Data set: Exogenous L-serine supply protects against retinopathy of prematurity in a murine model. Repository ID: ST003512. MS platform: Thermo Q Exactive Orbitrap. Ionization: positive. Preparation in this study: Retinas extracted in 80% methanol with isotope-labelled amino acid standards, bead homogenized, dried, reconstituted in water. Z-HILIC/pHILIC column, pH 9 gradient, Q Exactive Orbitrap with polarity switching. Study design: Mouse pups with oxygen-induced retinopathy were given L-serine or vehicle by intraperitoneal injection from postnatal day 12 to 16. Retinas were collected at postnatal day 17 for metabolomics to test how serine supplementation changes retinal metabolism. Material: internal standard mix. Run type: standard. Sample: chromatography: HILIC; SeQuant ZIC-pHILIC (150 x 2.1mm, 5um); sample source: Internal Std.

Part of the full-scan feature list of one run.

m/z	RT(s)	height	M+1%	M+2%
146.948	606	1.3e4	-	-
99.081	606	7.5e3	-	-
120.081	606	7.3e3	-	-
136.087	606	6.7e3	-	-
142.086	606	6.2e3	-	-
229.154	607	1.6e4	-	-
391.960	607	8.3e3	-	-
146.154	607	7.0e3	-	-
204.014	607	6.8e3	-	-
154.097	607	6.2e3	-	-
178.107	608	3.6e4	-	-
89.035	608	2.6e4	-	-
236.916	608	2.4e4	-	-
73.085	608	6.6e3	-	-
132.065	608	6.5e3	-	-
370.051	610	4.5e4	-	-
426.047	610	2.3e4	-	-
392.033	610	1.1e4	-	-
347.094	610	6.8e3	-	-
164.136	610	6.5e3	-	-
74.086	611	9.7e3	-	-
144.102	611	7.4e3	-	-
164.995	611	7.0e3	-	-
292.120	611	6.8e3	-	-
284.330	612	8.7e3	-	-
159.047	612	7.1e3	-	-
156.149	614	1.1e4	-	-
220.990	614	1.0e4	-	-
145.133	614	8.8e3	-	-
474.892	615	6.7e3	-	-
429.147	615	6.4e3	-	-
320.242	615	6.3e3	-	-
101.035	615	6.2e3	-	-
196.884	617	6.2e3	-	-
192.032	618	1.9e4	-	-
219.026	618	8.0e3	-	-
146.027	619	7.2e3	-	-
83.050	621	8.4e3	-	-
213.073	621	7.7e3	-	-
126.074	622	6.3e3	-	-
105.954	624	6.0e4	-	-
145.014	624	3.6e4	-	-
286.041	624	9.4e3	-	-
144.951	625	3.3e4	-	-
264.954	625	6.3e3	-	-
75.056	625	6.3e3	-	-
251.031	626	1.1e4	-	-
259.122	626	7.8e3	-	-
242.972	628	1.8e4	-	-
169.133	628	8.0e3	-	-
277.982	628	7.8e3	-	-
284.330	628	6.8e3	-	-
154.097	628	6.6e3	-	-
144.950	629	3.8e4	-	-
167.103	629	2.3e4	-	-
385.128	629	1.9e4	-	-
219.047	629	1.7e4	-	-
116.002	629	1.5e4	-	-
101.071	629	1.3e4	-	-
275.927	629	9.3e3	-	-
224.987	629	8.3e3	-	-
144.927	630	3.4e4	-	-
168.076	630	7.0e3	-	-
141.138	632	2.9e4	-	-
162.076	632	9.7e3	-	-
285.007	632	8.1e3	-	-
118.032	632	7.6e3	-	-
387.136	632	6.6e3	-	-
184.060	632	6.2e3	-	-
388.341	633	8.6e3	-	-
257.954	633	8.4e3	-	-
241.031	633	8.4e3	-	-
160.901	633	8.3e3	-	-
299.963	633	7.5e3	-	-
106.053	633	7.3e3	-	-
159.047	633	6.5e3	-	-
122.096	635	2.2e4	-	-
218.936	635	1.5e4	-	-
283.044	635	8.0e3	-	-
112.076	635	6.9e3	-	-
277.089	636	4.7e4	-	-
83.061	636	3.6e4	-	-
174.160	636	2.2e4	-	-
231.046	636	1.6e4	-	-
285.147	636	7.0e3	-	-
188.128	636	6.9e3	-	-
87.056	636	6.5e3	-	-
174.087	637	1.6e4	-	-
253.945	637	9.7e3	-	-
132.077	637	9.7e3	-	-
244.190	637	6.8e3	-	-
202.921	637	6.3e3	-	-
148.096	639	3.7e4	-	-
122.105	639	1.8e4	-	-
144.951	640	3.3e4	-	-
145.014	640	3.1e4	-	-
146.948	640	1.4e4	-	-
308.090	640	1.2e4	-	-
74.086	640	8.1e3	-	-
252.996	640	7.0e3	-	-
